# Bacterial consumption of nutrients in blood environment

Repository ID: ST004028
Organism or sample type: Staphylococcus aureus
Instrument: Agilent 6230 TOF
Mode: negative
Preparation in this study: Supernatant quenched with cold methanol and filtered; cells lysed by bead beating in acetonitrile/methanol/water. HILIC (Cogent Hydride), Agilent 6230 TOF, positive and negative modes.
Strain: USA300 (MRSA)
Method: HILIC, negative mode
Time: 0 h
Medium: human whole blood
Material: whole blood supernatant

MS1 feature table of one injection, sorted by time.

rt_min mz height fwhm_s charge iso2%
5.00 135.894 2.2e4 18 - -
5.00 276.918 2.1e4 13 - -
5.00 326.123 1.7e4 18 - -
5.00 221.991 1.6e4 10 - -
5.00 240.936 1.1e4 9 - -
5.00 239.054 1.1e4 11 - -
5.00 124.976 1.1e4 22 - -
5.00 191.985 9.4e3 8 - -
5.00 282.074 9.4e3 9 - -
5.00 889.589 9.1e3 11 - -
5.00 137.891 8.5e3 13 - -
5.00 236.922 8.2e3 4 - -
5.00 331.017 8.1e3 5 - -
5.00 278.902 7.8e3 9 - -
5.00 215.923 7.0e3 9 - -
5.02 389.120 3.0e4 10 1 -
5.02 268.007 2.6e4 12 - -
5.02 779.206 2.2e4 11 1 -
5.02 665.215 1.8e4 13 1 -
5.02 216.919 1.5e4 15 - -
5.02 348.167 1.3e4 9 - -
5.02 238.933 1.3e4 35 - -
5.02 346.074 1.2e4 11 - -
5.02 769.178 1.0e4 14 - -
5.02 364.192 9.7e3 10 - -
5.02 321.915 9.4e3 16 - -
5.02 198.917 9.2e3 14 - -
5.02 360.993 8.8e3 11 - -
5.02 401.125 8.4e3 7 - -
5.02 380.088 7.3e3 9 - -
5.02 366.173 7.2e3 7 - -
5.02 759.150 6.2e3 7 - -
5.04 174.076 1.7e4 10 - -
5.04 242.044 1.4e4 11 - -
5.04 174.983 1.1e4 12 - -
5.04 240.941 1.1e4 16 - -
5.04 1094.474 1.0e4 9 1 -
5.04 232.056 9.4e3 37 - -
5.04 318.922 6.6e3 6 - -
5.04 320.915 6.6e3 9 - -
